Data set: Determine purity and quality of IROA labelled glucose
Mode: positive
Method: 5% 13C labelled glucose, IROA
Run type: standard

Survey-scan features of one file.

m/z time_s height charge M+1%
249.185 313 1.4e5 - -
83.038 313 1.3e5 - -
197.993 313 1.7e5 - -
142.962 313 1.5e5 - -
202.988 313 1.5e5 - -
236.939 313 1.3e5 - -
159.965 313 1.4e5 - -
98.014 315 4.1e5 - -
124.531 315 1.6e5 - -
197.154 315 1.3e5 - -
112.076 315 1.3e5 - -
217.960 315 1.3e5 - -
110.522 316 6.5e5 - -
99.014 316 5.4e5 - -
100.040 316 1.9e5 - -
332.279 316 1.6e5 - -
129.979 316 1.5e5 - -
110.522 317 6.6e5 - -
205.195 317 1.3e5 - -
186.076 317 1.3e5 - -
114.967 317 1.5e5 - -
179.040 317 1.4e5 - -
221.074 317 1.4e5 - -
231.975 317 1.3e5 - -
113.017 318 1.8e5 - -
253.143 318 1.5e5 - -
218.139 318 1.3e5 - -
73.532 318 1.4e5 - -
203.107 318 1.4e5 - -
168.016 318 1.3e5 - -
152.016 318 1.3e5 - -
253.180 319 1.3e5 - -
231.145 319 1.4e5 - -
144.043 319 1.3e5 - -
143.548 319 1.3e5 - -
151.039 319 1.3e5 - -
157.159 319 1.3e5 - -
112.112 319 1.3e5 - -
172.996 319 1.3e5 - -
100.040 320 1.7e5 - -
212.111 320 1.4e5 - -
110.522 320 7.0e5 - -
87.036 320 1.3e5 - -
151.050 321 1.4e5 - -
100.087 321 1.4e5 - -
170.981 321 1.4e5 - -
202.988 321 1.3e5 - -
257.147 321 1.6e5 - -
205.090 321 1.4e5 - -
99.014 322 4.3e5 - -
152.003 322 3.2e5 - -
76.040 322 1.4e5 - -
239.162 322 1.3e5 - -
148.035 322 1.6e5 - -
228.196 322 1.3e5 - -
153.002 322 3.1e5 - -
83.038 322 1.3e5 - -
136.073 322 1.3e5 - -
151.064 323 1.6e5 - -
83.536 323 1.6e5 - -
151.076 323 1.3e5 - -
145.086 323 1.3e5 - -
169.159 324 1.4e5 - -
165.055 324 1.4e5 - -
143.143 324 1.4e5 - -
152.115 324 1.6e5 - -
112.076 324 1.5e5 - -
236.113 325 1.7e5 - -
236.939 325 1.3e5 - -
151.065 325 1.3e5 - -
264.253 325 1.3e5 - -
176.139 326 1.4e5 - -
151.089 326 1.3e5 - -
214.090 326 1.3e5 - -
186.076 326 1.5e5 - -
100.040 326 1.9e5 - -
110.009 326 1.3e5 - -
99.014 326 4.1e5 - -
133.034 326 1.5e5 - -
136.112 327 1.7e5 - -
168.016 327 1.3e5 - -
145.086 327 1.4e5 - -
254.071 327 1.3e5 - -
87.036 327 1.3e5 - -
100.087 328 1.7e5 - -
124.531 328 1.7e5 - -
102.055 328 1.8e5 - -
221.074 328 1.6e5 - -
177.127 328 1.5e5 - -
372.101 328 1.4e5 - -
146.072 329 1.5e5 - -
151.050 329 1.4e5 - -
184.100 329 1.4e5 - -
88.024 329 3.7e5 - -
146.063 329 3.1e5 - -
133.086 329 1.5e5 - -
196.154 329 1.3e5 - -
137.091 330 1.5e5 - -
110.522 331 7.9e5 - -
123.035 331 1.5e5 - -
156.552 332 1.6e5 - -
100.040 332 1.7e5 - -
277.180 332 1.3e5 - -
91.025 333 1.5e5 - -
223.109 333 1.6e5 - -
140.115 333 1.4e5 - -
159.965 333 1.3e5 - -
203.107 333 1.3e5 - -
114.128 334 1.3e5 - -
138.995 334 1.3e5 - -
151.076 334 1.5e5 - -
124.544 335 1.4e5 - -
152.016 335 1.4e5 - -
103.032 335 1.3e5 - -
99.014 335 4.8e5 - -
76.040 335 1.6e5 - -
165.055 335 1.5e5 - -
110.522 336 7.8e5 - -
162.051 336 1.3e5 - -
129.979 336 1.3e5 - -
100.087 336 1.4e5 - -
146.062 337 2.4e5 - -
170.973 337 1.5e5 - -
231.975 337 1.4e5 - -
124.531 337 1.3e5 - -
102.055 337 1.6e5 - -
305.157 337 1.8e5 - -
149.045 337 1.6e5 - -
221.074 337 1.4e5 - -
83.537 337 1.4e5 - -
173.543 338 1.5e5 - -
169.086 338 1.3e5 - -
133.054 338 1.3e5 - -
328.233 338 4.6e5 - -
87.005 338 1.3e5 - -
253.143 338 1.3e5 - -
197.154 339 1.3e5 - -
186.076 339 1.3e5 - -
168.013 340 8.9e5 - -
156.552 340 1.8e5 - -
136.038 340 1.3e5 - -
151.065 340 1.5e5 - -
151.089 341 1.4e5 - -
102.038 341 1.3e5 - -
146.063 341 2.6e5 - -
91.025 341 1.4e5 - -
100.087 342 1.5e5 - -
159.965 342 1.4e5 - -
142.098 342 1.4e5 - -
212.111 342 1.5e5 - -
194.111 342 1.4e5 - -
141.978 342 1.3e5 - -
100.040 343 1.6e5 - -
141.983 343 1.3e5 - -
151.050 343 1.4e5 - -
257.147 344 1.3e5 - -
179.040 344 1.6e5 - -
133.034 344 1.5e5 - -
87.036 344 1.3e5 - -
114.967 344 1.3e5 - -
110.522 345 9.2e5 - -
99.014 345 4.4e5 - -
124.039 345 1.6e5 - -
130.533 345 1.4e5 - -
227.983 345 2.2e5 - -
151.089 346 1.5e5 - -
94.547 346 1.3e5 - -
130.982 346 1.3e5 - -
171.174 347 1.5e5 - -
111.985 347 1.3e5 - -
151.039 347 1.4e5 - -
146.063 347 3.1e5 - -
129.979 347 1.3e5 - -
87.005 347 1.3e5 - -
173.543 347 1.3e5 - -
143.070 348 1.5e5 - -
209.154 348 1.7e5 - -
112.121 349 1.3e5 - -
145.086 349 1.3e5 - -
105.034 350 1.3e5 - -
277.180 350 1.5e5 - -
76.040 350 1.3e5 - -
217.159 351 1.5e5 - -
100.040 351 1.3e5 - -
143.548 351 1.3e5 - -
110.522 351 7.9e5 - -
114.965 351 1.6e5 - -
218.139 351 1.3e5 - -
167.143 351 1.3e5 - -
152.016 351 1.6e5 - -
141.983 351 1.3e5 - -
207.985 351 1.3e5 - -
99.014 352 5.1e5 - -
284.153 352 1.9e5 - -
185.023 352 1.3e5 - -
205.090 352 1.6e5 - -
100.040 352 1.5e5 - -
236.113 352 1.5e5 - -
114.055 352 1.4e5 - -
117.139 352 1.3e5 - -
